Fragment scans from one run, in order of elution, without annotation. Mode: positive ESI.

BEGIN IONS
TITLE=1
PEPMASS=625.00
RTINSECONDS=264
149.0236 30
184.1334 24
207.0655 35
265.1080 20
301.0710 17
363.0689 17
481.1320 22
569.3143 100
570.3168 25
583.2931 20
END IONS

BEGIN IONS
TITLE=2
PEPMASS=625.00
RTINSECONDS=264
149.0237 79
166.1226 40
184.1335 78
207.0657 100
265.1080 54
284.2223 36
301.0711 42
363.0686 65
421.2409 37
569.3135 95
END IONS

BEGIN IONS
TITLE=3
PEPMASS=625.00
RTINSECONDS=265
149.0239 86
166.1230 44
184.1337 89
207.0657 100
214.0866 44
265.1082 55
284.2224 38
301.0708 44
363.0687 71
421.2411 42
END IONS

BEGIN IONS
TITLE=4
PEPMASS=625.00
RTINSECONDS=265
149.0238 87
166.1234 30
184.1334 65
207.0659 100
214.0869 49
265.1083 56
284.2222 29
301.0714 44
363.0688 68
421.2408 55
END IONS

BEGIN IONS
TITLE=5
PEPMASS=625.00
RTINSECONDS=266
149.0237 79
184.0755 22
184.1332 39
207.0656 100
214.0865 36
265.1083 55
301.0710 46
363.0687 56
421.2407 74
435.2188 24
END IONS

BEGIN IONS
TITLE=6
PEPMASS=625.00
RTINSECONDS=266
149.0235 76
184.0749 24
207.0659 100
265.1085 56
301.0713 48
363.0683 35
421.2404 79
435.2189 33
449.3091 28
451.2506 29
END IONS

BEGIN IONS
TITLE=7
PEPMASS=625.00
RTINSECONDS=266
149.0235 72
184.0747 28
207.0655 100
265.1087 55
301.0711 62
347.2037 27
421.2401 73
435.2193 40
449.3091 34
451.2502 41
END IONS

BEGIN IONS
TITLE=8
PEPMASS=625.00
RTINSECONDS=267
149.0233 68
184.0749 31
207.0656 100
265.1086 60
301.0710 97
347.2031 31
421.2403 59
435.2201 39
451.2498 35
463.1235 40
END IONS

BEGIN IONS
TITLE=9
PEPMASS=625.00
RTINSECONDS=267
112.1122 18
149.0238 51
184.0752 25
207.0659 76
265.1086 48
301.0711 100
347.2035 26
421.2406 43
435.2202 25
463.1230 42
END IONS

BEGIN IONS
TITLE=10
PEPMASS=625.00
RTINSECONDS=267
149.0233 54
184.0755 30
207.0656 85
265.1088 58
301.0708 100
335.1101 19
347.2035 28
421.2407 54
435.2192 22
463.1229 43
END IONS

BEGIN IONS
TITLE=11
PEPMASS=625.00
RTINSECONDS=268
149.0235 66
184.0753 44
207.0657 100
265.1092 78
301.0709 86
335.1102 25
347.2036 38
421.2404 75
435.2190 26
463.1237 38
END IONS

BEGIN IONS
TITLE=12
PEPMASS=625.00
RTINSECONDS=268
120.0811 25
149.0238 72
184.0758 56
207.0656 100
265.1096 90
301.0712 51
335.1111 24
347.2034 36
421.2404 72
435.2194 28
END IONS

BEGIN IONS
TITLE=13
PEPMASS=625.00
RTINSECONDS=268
120.0807 24
149.0235 67
184.0757 54
207.0659 100
265.1089 84
296.1473 28
335.1108 30
347.2036 29
421.2406 55
481.1317 35
END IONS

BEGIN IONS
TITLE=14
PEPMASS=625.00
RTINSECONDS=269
149.0238 69
184.0758 44
207.0654 100
265.1087 80
296.1479 33
335.1106 40
347.2045 24
421.2402 41
481.1320 43
583.1996 28
END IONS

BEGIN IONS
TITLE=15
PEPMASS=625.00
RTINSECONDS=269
149.0237 73
184.0755 29
207.0657 100
265.1081 78
296.1475 33
335.1103 55
347.2037 30
421.2405 37
481.1317 34
613.3392 55
END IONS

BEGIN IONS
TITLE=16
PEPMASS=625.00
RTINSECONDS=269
149.0236 57
207.0658 78
265.1080 54
273.1672 26
296.1475 28
335.1102 51
347.2039 26
421.2411 35
613.3396 100
614.3430 30
END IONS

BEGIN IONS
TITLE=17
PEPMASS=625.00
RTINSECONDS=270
135.0806 13
149.0233 29
207.0656 38
265.1075 26
273.1669 13
335.1102 23
347.2032 15
421.2398 21
613.3395 100
614.3430 28
END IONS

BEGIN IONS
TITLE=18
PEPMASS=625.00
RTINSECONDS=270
135.0805 9
149.0233 19
207.0656 25
265.1078 16
273.1671 9
335.1106 13
347.2041 12
421.2400 13
613.3396 100
614.3434 28
END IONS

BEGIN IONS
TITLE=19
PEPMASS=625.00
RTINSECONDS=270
135.0809 7
149.0237 15
207.0656 20
265.1072 13
273.1676 8
335.1103 7
347.2041 11
421.2402 9
613.3397 100
614.3431 27
END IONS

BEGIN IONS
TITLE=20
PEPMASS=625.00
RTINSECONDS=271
133.0864 7
149.0235 14
207.0654 19
265.1075 12
273.1671 7
347.2038 9
421.2397 8
613.3398 100
614.3434 28
615.3450 6
END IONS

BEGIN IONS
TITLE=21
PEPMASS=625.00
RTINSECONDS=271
133.0860 6
149.0234 15
207.0654 18
265.1073 12
273.1672 7
347.2039 6
421.2408 7
613.3399 100
614.3434 28
615.3455 7
END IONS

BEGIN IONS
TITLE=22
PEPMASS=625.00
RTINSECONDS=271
133.0860 5
149.0236 12
207.0657 15
265.1073 9
273.1675 6
335.1108 5
591.3580 5
613.3400 100
614.3436 27
615.3452 7
END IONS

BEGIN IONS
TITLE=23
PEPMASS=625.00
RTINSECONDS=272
133.0865 6
149.0238 9
207.0658 12
265.1074 7
273.1674 4
591.3589 5
613.3402 100
613.5906 4
614.3436 28
615.3462 7
END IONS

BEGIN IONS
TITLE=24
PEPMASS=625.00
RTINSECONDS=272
133.0866 6
149.0235 8
177.1082 4
207.0656 10
265.1075 7
591.3580 5
613.3398 100
613.5902 4
614.3433 28
615.3450 7
END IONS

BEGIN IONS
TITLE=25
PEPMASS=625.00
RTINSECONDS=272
133.0865 6
149.0237 11
207.0659 13
228.0660 5
265.1075 8
335.1105 4
591.3579 5
613.3404 100
614.3439 27
615.3458 7
END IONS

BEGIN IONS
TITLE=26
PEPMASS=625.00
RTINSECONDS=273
135.0805 10
149.0234 18
207.0656 21
228.0653 13
265.1073 15
335.1101 6
435.1582 7
613.3397 100
614.3435 28
615.3446 6
END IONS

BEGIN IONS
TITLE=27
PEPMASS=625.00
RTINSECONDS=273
135.0805 30
149.0235 41
207.0654 46
228.0659 39
265.1078 32
324.0901 15
409.1469 18
435.1581 20
613.3398 100
614.3431 27
END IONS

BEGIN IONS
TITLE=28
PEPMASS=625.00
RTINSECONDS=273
135.0809 69
149.0239 91
207.0656 96
228.0662 100
256.1089 30
265.1078 63
409.1476 55
435.1593 45
564.2017 31
613.3406 84
END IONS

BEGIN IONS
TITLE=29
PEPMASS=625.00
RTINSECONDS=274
120.0805 25
135.0806 48
149.0235 86
207.0658 89
228.0659 100
265.1076 54
319.2380 25
409.1469 61
435.1582 27
613.3399 26
END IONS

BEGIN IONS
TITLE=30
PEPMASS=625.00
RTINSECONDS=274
120.0807 25
135.0805 31
149.0234 87
207.0657 90
228.0659 100
265.1075 47
296.1475 29
409.1467 52
421.1109 28
449.3098 29
END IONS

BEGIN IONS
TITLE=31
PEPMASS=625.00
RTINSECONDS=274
120.0808 25
149.0235 75
207.0657 77
228.0662 100
229.0618 28
265.1076 41
296.1471 32
409.1470 29
421.1108 26
449.3098 32
END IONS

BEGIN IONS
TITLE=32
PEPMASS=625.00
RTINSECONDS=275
120.0806 20
149.0238 52
207.0656 54
228.0658 100
229.0692 20
265.1082 31
296.1473 31
421.1112 18
449.3097 22
549.3058 18
END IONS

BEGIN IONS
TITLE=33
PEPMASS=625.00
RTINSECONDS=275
120.0810 14
149.0238 33
200.0709 14
207.0658 38
221.0924 13
228.0660 100
229.0682 18
265.1081 22
296.1478 27
549.3065 17
END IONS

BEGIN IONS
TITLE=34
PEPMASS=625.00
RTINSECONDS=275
149.0234 29
200.0708 21
207.0655 33
214.0871 16
228.0657 100
229.0698 17
265.1078 21
296.1472 23
549.3065 15
570.2902 15
END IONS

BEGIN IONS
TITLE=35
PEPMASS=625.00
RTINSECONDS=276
149.0234 38
200.0710 35
207.0656 45
214.0864 22
228.0657 100
229.0704 18
265.1076 26
296.1466 25
465.2660 22
570.2897 24
END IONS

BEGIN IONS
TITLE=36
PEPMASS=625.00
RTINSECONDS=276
149.0237 72
156.0798 24
200.0710 71
207.0657 69
214.0868 41
228.0662 100
265.1086 44
296.1469 35
465.2664 48
570.2906 38
END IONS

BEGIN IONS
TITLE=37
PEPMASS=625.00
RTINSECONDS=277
149.0235 80
156.0803 30
200.0709 100
207.0659 81
214.0864 41
228.0662 48
256.1093 27
265.1082 47
296.1471 33
465.2661 66
END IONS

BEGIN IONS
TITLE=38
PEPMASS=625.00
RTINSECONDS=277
149.0234 63
156.0801 25
200.0709 100
207.0656 56
214.0862 24
256.1092 32
265.1081 34
296.1472 24
465.2665 49
495.2760 25
END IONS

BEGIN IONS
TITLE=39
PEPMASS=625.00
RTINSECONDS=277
149.0236 51
156.0806 22
200.0709 100
207.0656 38
256.1094 24
265.1077 24
296.1479 18
465.2669 28
495.2765 18
507.1808 17
END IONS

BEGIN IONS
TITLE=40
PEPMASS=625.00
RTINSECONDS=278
149.0237 42
154.0654 14
156.0805 21
200.0709 100
201.0746 14
207.0656 25
256.1092 13
265.1081 16
465.2671 18
479.2459 13
END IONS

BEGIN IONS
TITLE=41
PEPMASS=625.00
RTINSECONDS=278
149.0238 40
154.0653 14
156.0809 20
172.0767 11
200.0711 100
201.0738 14
207.0657 22
265.1079 13
305.0997 10
465.2665 15
END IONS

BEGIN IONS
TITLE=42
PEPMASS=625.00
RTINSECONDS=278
149.0237 39
154.0656 15
156.0811 20
172.0769 10
200.0711 100
201.0748 15
207.0656 20
265.1083 11
305.1003 10
465.2669 17
END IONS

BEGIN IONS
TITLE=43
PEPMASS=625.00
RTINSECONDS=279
128.0622 9
149.0237 43
154.0655 15
156.0809 20
200.0709 100
201.0745 15
207.0654 21
265.1086 11
305.1001 11
465.2669 22
END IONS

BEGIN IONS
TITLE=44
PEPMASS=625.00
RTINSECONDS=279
128.0621 9
149.0237 50
154.0655 16
156.0809 19
200.0710 100
201.0741 14
207.0657 22
265.1088 12
305.0999 14
465.2666 20
END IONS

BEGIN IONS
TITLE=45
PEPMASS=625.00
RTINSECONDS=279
149.0236 54
154.0654 17
156.0805 17
200.0710 100
201.0748 15
207.0657 21
265.1090 9
282.1495 9
305.0998 15
465.2668 14
END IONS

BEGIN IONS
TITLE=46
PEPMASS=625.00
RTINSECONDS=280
149.0237 49
154.0655 18
156.0808 17
200.0711 100
201.0746 15
207.0656 18
265.1093 9
282.1496 11
305.1005 13
465.2668 9
END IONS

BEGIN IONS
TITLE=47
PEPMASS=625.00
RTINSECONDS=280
149.0239 52
154.0657 16
156.0809 16
200.0714 100
201.0745 14
207.0660 20
265.1095 9
282.1497 11
305.1002 13
465.2678 11
END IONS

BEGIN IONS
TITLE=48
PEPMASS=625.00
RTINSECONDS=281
133.0866 15
149.0238 68
154.0658 17
156.0809 17
200.0712 100
207.0662 31
265.1091 14
305.1005 16
465.2672 18
549.3071 16
END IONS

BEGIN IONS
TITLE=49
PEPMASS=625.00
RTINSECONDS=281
133.0866 17
149.0238 100
156.0806 18
200.0713 91
207.0661 50
265.1089 22
305.0998 22
391.2303 19
465.2672 29
549.3076 27
END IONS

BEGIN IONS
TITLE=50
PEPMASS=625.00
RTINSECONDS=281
149.0239 100
156.0807 15
200.0714 49
207.0660 49
265.1094 24
305.1007 28
391.2299 16
465.2675 28
479.2471 16
549.3079 25
END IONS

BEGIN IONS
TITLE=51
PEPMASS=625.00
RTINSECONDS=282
120.0808 15
149.0238 100
156.0807 19
200.0715 35
207.0657 46
251.1030 16
265.1085 22
305.1005 26
465.2673 28
549.3074 15
END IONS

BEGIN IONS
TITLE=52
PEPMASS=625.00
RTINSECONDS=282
149.0240 100
156.0811 23
200.0715 52
207.0660 43
251.1031 19
265.1091 22
286.1090 17
305.1002 28
465.2679 31
476.1541 17
END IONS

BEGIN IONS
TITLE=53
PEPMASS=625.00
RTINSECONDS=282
149.0238 100
156.0812 30
200.0712 97
207.0659 39
251.1032 22
265.1099 22
286.1083 20
305.1003 33
465.2674 26
490.2552 21
END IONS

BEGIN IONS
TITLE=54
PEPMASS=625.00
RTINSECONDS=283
120.0811 15
149.0238 69
156.0811 27
200.0712 100
201.0743 15
207.0659 26
251.1031 22
286.1088 14
305.1003 21
490.2558 20
END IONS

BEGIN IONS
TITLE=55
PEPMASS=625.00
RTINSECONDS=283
120.0812 12
149.0239 48
156.0812 23
172.0762 13
200.0714 100
201.0744 15
207.0661 19
251.1031 19
305.1004 15
490.2557 19
END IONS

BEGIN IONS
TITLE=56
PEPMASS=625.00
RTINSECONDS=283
149.0238 39
154.0655 11
156.0811 24
172.0760 13
200.0714 100
201.0744 15
207.0658 16
251.1029 13
305.1003 12
490.2558 14
END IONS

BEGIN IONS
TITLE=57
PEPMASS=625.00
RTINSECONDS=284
149.0239 34
154.0655 13
156.0812 25
172.0762 12
200.0714 100
201.0745 16
207.0661 13
214.1233 8
251.1025 8
305.1003 10
END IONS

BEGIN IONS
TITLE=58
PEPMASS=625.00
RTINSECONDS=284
149.0238 29
154.0657 14
156.0813 27
172.0761 13
200.0715 100
201.0745 17
207.0661 12
214.1238 10
296.2013 6
305.1000 8
END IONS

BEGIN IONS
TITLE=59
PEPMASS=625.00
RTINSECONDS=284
128.0618 6
149.0239 20
154.0658 15
156.0812 28
172.0762 15
200.0712 100
201.0751 13
207.0663 10
214.1235 9
305.1010 6
END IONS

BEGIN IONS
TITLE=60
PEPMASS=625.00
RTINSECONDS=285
127.0544 5
128.0616 6
149.0237 11
154.0654 14
156.0810 25
172.0761 15
200.0714 100
201.0743 13
207.0657 7
214.1230 5
END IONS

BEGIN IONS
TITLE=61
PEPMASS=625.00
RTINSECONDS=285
127.0544 4
128.0615 4
149.0238 7
154.0655 12
156.0810 19
172.0762 12
200.0711 100
201.0741 14
207.0656 6
286.1083 4
END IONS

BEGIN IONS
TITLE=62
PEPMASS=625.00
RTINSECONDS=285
127.0546 3
149.0235 6
154.0654 12
156.0808 15
172.0760 9
200.0711 100
201.0739 13
207.0657 5
286.1080 4
453.1736 5
END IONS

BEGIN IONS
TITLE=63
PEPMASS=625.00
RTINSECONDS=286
128.0619 3
149.0237 7
154.0657 12
156.0808 12
172.0761 5
200.0711 100
201.0741 13
207.0661 6
286.1084 3
453.1734 7
END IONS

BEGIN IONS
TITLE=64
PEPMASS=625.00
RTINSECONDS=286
149.0238 16
154.0655 22
156.0807 19
172.0762 7
200.0714 100
201.0743 16
207.0659 15
453.1736 21
509.2935 7
584.3071 7
END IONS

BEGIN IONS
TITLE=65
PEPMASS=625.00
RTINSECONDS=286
149.0236 29
154.0654 20
156.0803 17
200.0711 100
201.0743 15
207.0658 28
265.1083 11
453.1732 31
509.2932 15
584.3060 11
END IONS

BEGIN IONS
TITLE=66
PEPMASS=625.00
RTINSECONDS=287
149.0238 60
154.0655 21
156.0804 21
200.0710 100
207.0657 64
265.1079 24
453.1735 39
509.2943 31
539.3036 20
584.3073 16
END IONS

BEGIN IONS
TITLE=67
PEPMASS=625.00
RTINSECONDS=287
149.0236 85
200.0711 70
207.0660 100
214.0871 21
265.1082 37
453.1732 30
509.2930 41
523.2722 23
539.3027 33
562.3936 21
END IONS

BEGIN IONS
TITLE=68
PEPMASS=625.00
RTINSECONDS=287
133.0868 29
149.0237 86
177.1054 26
200.0711 36
207.0657 100
265.1082 42
509.2936 45
523.2726 28
539.3028 28
562.3934 37
END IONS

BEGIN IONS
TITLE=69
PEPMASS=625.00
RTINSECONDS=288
133.0861 42
149.0236 94
177.1083 27
207.0657 100
265.1080 46
404.2424 24
421.1116 22
509.2939 50
523.2722 31
562.3945 48
END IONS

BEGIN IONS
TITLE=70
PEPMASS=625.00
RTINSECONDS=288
133.0860 47
149.0237 100
177.1076 36
207.0658 97
265.1086 53
404.2438 28
421.1110 23
509.2935 61
523.2715 32
562.3943 49
END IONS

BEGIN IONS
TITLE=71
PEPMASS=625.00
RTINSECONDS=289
133.0860 36
149.0237 100
177.1068 28
207.0659 90
265.1087 50
404.2441 21
484.3020 21
509.2932 65
523.2718 25
562.3947 39
END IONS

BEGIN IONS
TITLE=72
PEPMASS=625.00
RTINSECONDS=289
133.0851 22
149.0238 100
177.1046 23
207.0658 90
214.0866 25
265.1089 49
509.2931 66
523.2726 23
539.1738 21
562.3936 25
END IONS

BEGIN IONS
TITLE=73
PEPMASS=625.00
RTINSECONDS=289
120.0803 15
149.0238 100
207.0657 81
214.0867 34
265.1082 44
305.0998 18
484.3005 16
509.2930 56
523.2720 18
539.1733 29
END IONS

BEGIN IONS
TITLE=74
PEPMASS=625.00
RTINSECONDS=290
120.0809 16
146.0603 14
149.0238 100
207.0657 80
214.0872 41
265.1091 36
305.1010 21
509.2935 51
523.2723 15
539.1739 38
END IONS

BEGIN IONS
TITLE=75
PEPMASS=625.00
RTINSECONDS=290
120.0808 15
146.0608 15
149.0236 100
207.0656 76
214.0866 37
265.1096 34
305.0999 20
509.2926 52
523.2724 14
539.1735 39
END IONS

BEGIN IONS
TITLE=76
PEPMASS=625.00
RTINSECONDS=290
120.0808 18
146.0602 15
149.0235 100
207.0656 71
214.0863 41
265.1097 33
305.1004 19
509.2931 54
523.2724 17
539.1734 38
END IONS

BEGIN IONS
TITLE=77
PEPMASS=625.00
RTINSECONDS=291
120.0809 21
146.0605 18
149.0237 100
207.0656 75
214.0867 59
265.1104 35
509.2930 52
523.2726 21
539.1736 44
620.3088 18
END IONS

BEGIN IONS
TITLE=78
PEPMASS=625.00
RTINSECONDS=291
120.0811 24
146.0609 21
149.0238 100
207.0658 74
214.0869 76
265.1114 40
509.2935 40
523.2725 20
539.1738 47
620.3073 25
END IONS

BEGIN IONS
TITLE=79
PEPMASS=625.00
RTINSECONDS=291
120.0808 25
146.0609 24
149.0238 100
207.0658 78
214.0869 77
265.1122 43
509.2931 35
523.2733 21
539.1737 53
620.3077 27
END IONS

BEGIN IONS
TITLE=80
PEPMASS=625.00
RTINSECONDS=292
120.0809 23
146.0607 24
149.0236 100
207.0659 88
214.0869 64
265.1117 40
509.2934 42
523.2726 23
539.1745 68
620.3085 25
END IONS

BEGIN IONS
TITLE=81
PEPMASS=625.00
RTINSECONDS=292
146.0607 20
149.0238 100
159.0931 23
207.0659 91
214.0869 34
265.1106 34
435.2565 20
501.2468 21
509.2938 45
539.1739 68
END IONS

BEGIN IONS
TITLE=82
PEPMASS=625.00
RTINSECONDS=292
149.0237 100
159.0931 25
170.1173 23
207.0657 97
265.1095 26
297.2174 19
435.2570 19
501.2461 21
509.2934 44
539.1735 60
END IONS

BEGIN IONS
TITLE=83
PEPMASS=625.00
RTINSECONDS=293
149.0238 99
159.0929 16
170.1181 20
207.0660 100
265.1088 20
297.2180 22
318.0991 16
501.2474 16
509.2940 33
539.1746 55
END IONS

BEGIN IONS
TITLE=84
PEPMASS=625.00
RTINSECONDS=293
149.0237 96
170.1181 11
207.0657 100
208.0689 13
265.1085 15
297.2175 22
318.0977 15
509.2931 20
539.1738 51
540.1775 12
END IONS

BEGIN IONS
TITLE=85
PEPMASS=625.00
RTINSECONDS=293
149.0238 97
169.1338 15
207.0659 100
208.0690 13
215.1391 15
265.1082 11
297.2178 27
318.0978 16
539.1743 47
540.1785 11
END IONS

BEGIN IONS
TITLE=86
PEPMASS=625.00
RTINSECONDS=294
149.0238 92
169.1341 19
207.0657 100
208.0691 13
215.1391 18
233.2016 11
251.2124 12
297.2178 36
318.0982 17
539.1744 39
END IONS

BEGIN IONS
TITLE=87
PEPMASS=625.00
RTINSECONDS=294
149.0237 90
169.1338 21
207.0658 100
208.0691 13
215.1393 18
233.2017 11
251.2123 12
297.2177 34
318.0979 14
539.1736 30
END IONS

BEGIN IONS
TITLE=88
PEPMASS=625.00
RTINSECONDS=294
149.0238 85
169.1341 17
207.0658 100
208.0691 12
215.1395 15
233.2017 12
251.2123 9
297.2178 26
421.1106 9
539.1740 26
END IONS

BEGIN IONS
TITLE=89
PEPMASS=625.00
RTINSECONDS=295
149.0236 81
169.1337 10
184.0739 12
207.0654 100
208.0690 13
215.1387 10
233.2017 15
297.2174 18
421.1110 10
539.1733 24
END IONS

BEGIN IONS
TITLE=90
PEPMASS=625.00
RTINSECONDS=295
149.0237 77
151.1231 12
184.0739 14
207.0657 100
208.0690 13
233.2016 20
265.1079 9
421.1106 12
435.2562 9
539.1737 26
END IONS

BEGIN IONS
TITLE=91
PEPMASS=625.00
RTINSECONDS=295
149.0238 78
151.1236 18
184.0739 13
207.0659 100
208.0694 12
229.0481 11
233.2019 27
265.1079 12
421.1110 18
539.1743 31
END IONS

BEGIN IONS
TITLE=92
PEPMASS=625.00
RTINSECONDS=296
149.0238 84
151.1233 23
207.0656 100
214.0872 16
229.0481 19
233.2018 38
265.1089 17
421.1107 29
539.1741 42
553.3192 14
END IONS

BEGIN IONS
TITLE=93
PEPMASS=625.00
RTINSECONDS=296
149.0237 88
151.1229 18
207.0658 100
214.0873 24
229.0476 27
233.2018 31
265.1078 19
421.1114 39
465.1367 20
539.1743 52
END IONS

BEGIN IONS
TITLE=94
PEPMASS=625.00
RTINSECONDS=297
149.0236 96
207.0658 100
214.0868 30
229.0478 32
233.2017 18
265.1078 21
421.1109 44
465.1371 21
501.2458 20
539.1740 56
END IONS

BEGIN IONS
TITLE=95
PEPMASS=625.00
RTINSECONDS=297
149.0238 94
207.0659 100
214.0867 31
229.0481 34
265.1084 23
421.1113 47
465.1379 14
501.2457 18
539.1742 41
553.3195 21
END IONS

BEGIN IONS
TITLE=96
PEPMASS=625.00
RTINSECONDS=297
149.0238 100
189.0559 14
207.0660 100
214.0871 27
229.0481 29
265.1085 22
302.2123 13
421.1109 44
539.1737 21
553.3196 21
END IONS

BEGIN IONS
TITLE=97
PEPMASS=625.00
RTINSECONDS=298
149.0240 100
189.0555 15
207.0660 98
208.0696 13
214.0872 16
229.0482 24
265.1086 20
302.2123 29
421.1114 41
553.3199 21
END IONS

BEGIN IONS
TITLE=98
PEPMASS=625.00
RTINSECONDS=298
149.0238 100
189.0555 17
207.0658 95
208.0690 12
229.0478 24
265.1086 18
302.2123 40
381.1187 10
421.1112 46
553.3195 22
END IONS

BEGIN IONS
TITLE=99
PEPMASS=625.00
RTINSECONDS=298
121.0290 11
149.0237 100
189.0556 18
207.0656 87
208.0690 11
229.0478 28
265.1091 17
302.2118 36
421.1110 45
553.3196 25
END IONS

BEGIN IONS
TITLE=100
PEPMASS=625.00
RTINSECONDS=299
121.0288 11
149.0238 100
189.0553 19
207.0657 82
208.0687 10
229.0474 33
265.1088 20
302.2117 30
421.1109 51
553.3195 35
END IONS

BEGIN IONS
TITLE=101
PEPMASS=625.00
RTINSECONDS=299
149.0240 100
189.0558 20
207.0661 78
229.0482 35
265.1099 23
302.2121 16
361.2200 12
421.1112 56
553.3203 54
554.3228 13
END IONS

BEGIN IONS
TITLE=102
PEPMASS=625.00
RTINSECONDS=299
149.0235 100
189.0554 21
207.0655 75
229.0477 39
265.1100 24
371.2288 14
421.1107 57
553.3195 60
554.3224 14
595.2961 17
END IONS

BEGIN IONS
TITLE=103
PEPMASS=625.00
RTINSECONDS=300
149.0238 100
156.0775 17
189.0551 19
207.0657 76
229.0479 44
265.1104 26
371.2291 18
421.1105 58
553.3199 52
595.2966 24
END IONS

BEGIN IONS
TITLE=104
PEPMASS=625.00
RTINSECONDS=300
149.0239 100
156.0775 23
207.0659 84
229.0479 58
265.1097 27
371.2284 19
421.1112 59
553.3197 37
567.2982 18
595.2974 27
END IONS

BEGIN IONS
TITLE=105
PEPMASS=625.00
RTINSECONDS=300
149.0237 100
156.0773 20
207.0656 86
229.0478 67
265.1093 25
361.2194 17
371.2297 17
421.1109 56
553.3191 30
595.2966 25
END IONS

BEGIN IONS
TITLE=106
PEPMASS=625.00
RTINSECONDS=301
149.0237 100
207.0658 89
229.0479 78
265.1091 25
361.2193 17
364.1908 16
421.1107 58
487.3131 16
553.3192 33
595.2975 20
END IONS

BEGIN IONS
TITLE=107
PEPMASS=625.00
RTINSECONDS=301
149.0236 100
207.0658 91
229.0477 84
249.1242 21
265.1081 20
364.1907 20
421.1108 64
487.3129 17
553.3190 37
595.2972 18
END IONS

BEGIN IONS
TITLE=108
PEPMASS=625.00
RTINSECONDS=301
149.0238 100
171.0055 15
207.0656 87
229.0478 86
249.1242 25
265.1080 17
364.1909 22
421.1110 60
463.1218 14
553.3198 35
END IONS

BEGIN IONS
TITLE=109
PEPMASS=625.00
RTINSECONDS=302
149.0238 100
171.0059 15
207.0657 87
229.0478 90
249.1237 28
265.1081 17
364.1915 24
421.1108 62
463.1216 14
553.3197 36
END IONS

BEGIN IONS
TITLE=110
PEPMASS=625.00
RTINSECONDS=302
149.0238 100
171.0058 16
207.0659 92
229.0478 98
249.1241 32
265.1079 17
364.1914 22
421.1111 73
463.1214 15
553.3198 33
END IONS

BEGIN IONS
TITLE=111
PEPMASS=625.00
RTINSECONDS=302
149.0238 93
171.0057 17
207.0658 88
229.0480 100
249.1241 24
265.1076 14
421.1107 75
422.1144 14
463.1217 15
553.3201 21
END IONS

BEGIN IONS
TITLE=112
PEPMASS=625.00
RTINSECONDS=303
149.0238 82
171.0056 17
207.0659 84
229.0479 100
230.0515 12
249.1241 13
265.1081 12
421.1111 78
422.1146 15
463.1206 11
END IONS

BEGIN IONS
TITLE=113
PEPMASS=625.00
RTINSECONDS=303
149.0237 70
171.0056 17
207.0657 79
208.0690 10
229.0477 100
230.0512 12
265.1079 10
421.1112 79
422.1140 16
463.1217 8
END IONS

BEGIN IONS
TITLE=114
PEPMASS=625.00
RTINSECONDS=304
149.0239 71
171.0057 17
207.0659 78
208.0693 10
229.0480 100
230.0516 13
265.1077 9
421.1115 75
422.1143 14
487.3129 7
END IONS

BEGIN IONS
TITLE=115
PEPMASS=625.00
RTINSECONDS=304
149.0238 72
171.0058 17
207.0658 79
208.0696 10
229.0478 100
230.0511 13
265.1079 9
421.1112 74
422.1147 14
463.1223 8
END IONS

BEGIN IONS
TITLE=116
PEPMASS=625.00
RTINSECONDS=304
149.0238 76
171.0059 17
207.0659 84
208.0689 10
229.0477 100
230.0516 12
265.1083 12
421.1111 80
422.1148 15
539.1746 11
END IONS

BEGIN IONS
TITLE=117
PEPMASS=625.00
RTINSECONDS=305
121.0291 12
149.0238 95
171.0056 16
207.0657 93
229.0476 100
265.1078 13
421.1107 87
422.1143 16
463.1215 14
539.1738 15
END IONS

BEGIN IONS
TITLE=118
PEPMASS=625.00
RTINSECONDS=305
121.0287 12
149.0236 100
171.0055 14
207.0656 91
229.0477 85
265.1074 15
421.1107 84
422.1140 16
463.1216 23
479.2826 15
END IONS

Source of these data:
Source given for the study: cover crops
Material: root exudate
Setting: hydroponic
Method: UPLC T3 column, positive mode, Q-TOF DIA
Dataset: CoverCrop RootExudates LCMS/MS DIA
Keywords: cover crops, root exudates
Repository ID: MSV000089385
